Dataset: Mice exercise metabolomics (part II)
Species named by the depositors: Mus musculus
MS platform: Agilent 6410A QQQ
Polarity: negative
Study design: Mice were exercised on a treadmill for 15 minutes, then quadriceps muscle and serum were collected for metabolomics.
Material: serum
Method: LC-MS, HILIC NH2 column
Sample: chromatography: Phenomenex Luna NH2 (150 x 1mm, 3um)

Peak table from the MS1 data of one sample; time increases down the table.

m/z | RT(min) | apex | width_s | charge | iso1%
214.918 | 26.24 | 2.0e3 | 32 | - | -
311.913 | 26.24 | 1.7e3 | 51 | - | -
578.819 | 26.24 | 8.7e2 | 45 | - | -
221.847 | 26.24 | 7.0e2 | 31 | - | -
274.888 | 26.26 | 1.2e3 | 10 | - | -
253.019 | 26.26 | 6.7e2 | 5 | - | -
196.907 | 26.28 | 1.4e3 | 24 | - | -
475.844 | 26.28 | 1.0e3 | 54 | - | -
365.890 | 26.28 | 6.8e2 | 12 | - | -
440.877 | 26.29 | 1.9e3 | 96 | - | -
186.980 | 26.29 | 1.0e3 | 13 | - | -
473.847 | 26.29 | 7.0e2 | 24 | - | -
313.911 | 26.31 | 1.5e3 | 43 | - | -
332.923 | 26.31 | 1.5e3 | 13 | - | -
352.859 | 26.33 | 1.1e3 | 18 | - | -
380.907 | 26.33 | 1.0e3 | 19 | - | -
230.922 | 26.33 | 7.6e2 | 19 | - | -
171.142 | 26.33 | 7.3e2 | 19 | - | -
332.920 | 26.36 | 1.8e3 | 43 | - | -
442.874 | 26.36 | 9.9e2 | 17 | - | -
272.887 | 26.38 | 1.6e3 | 24 | - | -
155.949 | 26.38 | 1.5e3 | 14 | - | -
255.825 | 26.38 | 1.4e3 | 18 | - | -
248.047 | 26.38 | 7.7e2 | 7 | - | -
177.044 | 26.38 | 6.9e2 | 11 | - | -
289.912 | 26.39 | 9.1e2 | 16 | - | -
339.035 | 26.39 | 6.8e2 | 12 | - | -
248.978 | 26.41 | 1.7e3 | 12 | - | -
257.823 | 26.41 | 1.6e3 | 48 | - | -
209.075 | 26.41 | 9.8e2 | 9 | - | -
338.901 | 26.43 | 1.9e3 | 14 | - | -
366.888 | 26.43 | 1.3e3 | 6 | - | -
285.101 | 26.44 | 9.9e2 | 6 | - | -
439.875 | 26.46 | 8.3e2 | 6 | - | -
331.924 | 26.49 | 1.2e3 | 57 | - | -
219.851 | 26.49 | 1.2e3 | 12 | - | -
395.876 | 26.49 | 9.9e2 | 7 | - | -
214.922 | 26.51 | 1.8e3 | 11 | - | -
338.904 | 26.51 | 1.3e3 | 18 | - | -
380.913 | 26.53 | 1.0e3 | 20 | - | -
194.945 | 26.53 | 9.5e2 | 5 | - | -
337.905 | 26.54 | 1.9e3 | 26 | - | -
162.846 | 26.54 | 1.4e3 | 18 | - | -
276.940 | 26.54 | 1.4e3 | 11 | - | -
313.916 | 26.54 | 1.3e3 | 16 | - | -
370.877 | 26.54 | 1.0e3 | 10 | - | -
293.896 | 26.54 | 8.7e2 | 37 | - | -
414.884 | 26.54 | 8.3e2 | 12 | - | -
212.938 | 26.54 | 7.4e2 | 9 | - | -
259.926 | 26.56 | 1.9e3 | 31 | - | -
272.890 | 26.56 | 1.2e3 | 27 | - | -
219.855 | 26.56 | 1.1e3 | 8 | - | -
195.820 | 26.58 | 1.8e3 | 8 | - | -
332.925 | 26.58 | 1.7e3 | 11 | - | -
294.897 | 26.58 | 8.1e2 | 29 | - | -
357.005 | 26.58 | 7.9e2 | 9 | - | -
289.915 | 26.59 | 9.6e2 | 19 | - | -
192.074 | 26.59 | 8.9e2 | 17 | - | -
439.880 | 26.59 | 7.5e2 | 7 | - | -
194.914 | 26.63 | 1.4e3 | 15 | - | -
116.970 | 26.63 | 8.3e2 | 19 | - | -
253.026 | 26.63 | 7.0e2 | 9 | - | -
263.065 | 26.63 | 6.9e2 | 15 | - | -
396.869 | 26.64 | 1.8e3 | 19 | - | -
214.919 | 26.64 | 1.6e3 | 17 | - | -
380.908 | 26.64 | 1.1e3 | 17 | - | -
338.901 | 26.66 | 1.3e3 | 20 | - | -
199.812 | 26.66 | 1.2e3 | 26 | - | -
248.054 | 26.66 | 8.1e2 | 10 | - | -
143.111 | 26.66 | 6.8e2 | 7 | - | -
156.953 | 26.68 | 1.1e3 | 19 | - | -
173.084 | 26.68 | 6.8e2 | 17 | - | -
366.893 | 26.69 | 1.6e3 | 48 | - | -
274.884 | 26.69 | 8.7e2 | 9 | - | -
116.965 | 26.69 | 8.2e2 | 16 | - | -
329.931 | 26.69 | 7.3e2 | 14 | - | -
297.831 | 26.71 | 2.1e3 | 15 | - | -
160.847 | 26.71 | 1.8e3 | 17 | - | -
299.826 | 26.71 | 1.7e3 | 31 | - | -
176.053 | 26.71 | 1.6e3 | 28 | - | -
198.962 | 26.71 | 1.2e3 | 16 | - | -
333.805 | 26.71 | 9.1e2 | 19 | - | -
117.005 | 26.71 | 6.6e2 | 18 | - | -
195.815 | 26.73 | 2.0e3 | 59 | - | -
260.924 | 26.73 | 1.1e3 | 17 | - | -
177.045 | 26.73 | 8.7e2 | 13 | - | -
129.096 | 26.73 | 6.7e2 | 15 | - | -
472.257 | 26.74 | 7.1e2 | 17 | - | -
880.017 | 26.74 | 7.1e2 | 12 | - | -
143.114 | 26.76 | 9.8e2 | 29 | - | -
212.938 | 26.76 | 9.1e2 | 7 | - | -
423.279 | 26.76 | 7.4e2 | 18 | - | -
486.255 | 26.76 | 6.8e2 | 18 | - | -
370.873 | 26.76 | 6.6e2 | 12 | - | -
119.033 | 26.78 | 2.1e3 | 18 | - | -
297.827 | 26.78 | 2.0e3 | 10 | - | -
335.800 | 26.78 | 7.5e2 | 22 | - | -
259.821 | 26.79 | 1.1e3 | 19 | - | -
290.910 | 26.79 | 8.8e2 | 20 | - | -
285.051 | 26.79 | 7.7e2 | 7 | - | -
